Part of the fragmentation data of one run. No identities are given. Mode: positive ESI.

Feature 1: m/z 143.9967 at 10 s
mz:56.965 int:2.2 / mz:84.960 int:100.0 / mz:97.008 int:14.3 / mz:102.970 int:18.4 / mz:120.024 int:31.7 / mz:120.981 int:5.5 / mz:121.966 int:7.0 / mz:122.019 int:58.1

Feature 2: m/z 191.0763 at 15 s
mz:62.982 int:27.4 / mz:84.081 int:0.9 / mz:85.084 int:0.7 / mz:122.924 int:7.6 / mz:133.065 int:0.7 / mz:147.003 int:3.9 / mz:173.030 int:17.8 / mz:174.014 int:23.7 / mz:174.998 int:17.2 / mz:191.077 int:100.0

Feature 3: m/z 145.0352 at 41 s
mz:72.081 int:3.9 / mz:84.960 int:11.6 / mz:97.008 int:8.7 / mz:121.966 int:8.7 / mz:122.019 int:100.0

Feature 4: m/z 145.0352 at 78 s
mz:84.960 int:10.2 / mz:97.008 int:7.1 / mz:121.966 int:8.9 / mz:122.019 int:100.0

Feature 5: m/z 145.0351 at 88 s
mz:84.960 int:12.2 / mz:97.008 int:9.8 / mz:102.970 int:3.7 / mz:121.966 int:9.0 / mz:122.019 int:100.0

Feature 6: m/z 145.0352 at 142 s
mz:84.960 int:6.7 / mz:97.007 int:7.5 / mz:121.966 int:15.4 / mz:122.019 int:100.0 / mz:128.050 int:4.1

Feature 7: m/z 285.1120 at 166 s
mz:65.923 int:4.8 / mz:82.070 int:6.3 / mz:84.960 int:9.6 / mz:187.039 int:10.0 / mz:188.058 int:8.2 / mz:198.007 int:7.7 / mz:216.018 int:40.9 / mz:234.028 int:9.7 / mz:285.112 int:100.0

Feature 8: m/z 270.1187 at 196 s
mz:86.993 int:4.9 / mz:184.010 int:5.1 / mz:200.040 int:53.1 / mz:270.118 int:100.0

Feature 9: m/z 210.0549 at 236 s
mz:56.965 int:8.4 / mz:61.914 int:6.8 / mz:63.992 int:5.8 / mz:80.948 int:10.0 / mz:82.945 int:9.6 / mz:84.960 int:15.2 / mz:169.029 int:54.0 / mz:187.039 int:100.0 / mz:205.051 int:11.2

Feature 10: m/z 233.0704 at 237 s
mz:56.965 int:4.4 / mz:61.918 int:4.5 / mz:62.072 int:4.0 / mz:62.982 int:4.3 / mz:65.028 int:4.5 / mz:84.960 int:12.0 / mz:104.009 int:4.2 / mz:148.962 int:5.2 / mz:169.028 int:54.3 / mz:176.939 int:7.9 / mz:187.039 int:100.0 / mz:204.933 int:6.6 / mz:210.951 int:7.9

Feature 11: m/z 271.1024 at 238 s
mz:81.956 int:1.2 / mz:87.977 int:32.7 / mz:98.035 int:1.4 / mz:157.060 int:1.8 / mz:158.064 int:7.2 / mz:159.066 int:6.2 / mz:229.145 int:2.0 / mz:271.103 int:100.0

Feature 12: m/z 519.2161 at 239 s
mz:62.982 int:13.1 / mz:87.977 int:95.5 / mz:152.964 int:27.8 / mz:271.103 int:68.1 / mz:293.084 int:84.8 / mz:294.087 int:3.2 / mz:311.095 int:100.0 / mz:312.097 int:3.4

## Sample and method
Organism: Rattus
MS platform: Q Exactive
Preparation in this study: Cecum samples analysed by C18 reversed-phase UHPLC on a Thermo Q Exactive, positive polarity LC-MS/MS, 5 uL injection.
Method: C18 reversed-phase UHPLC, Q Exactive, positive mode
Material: cecum
Data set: SEED - Rat Cecum
Tags: SEED, CMI, rat, cecum
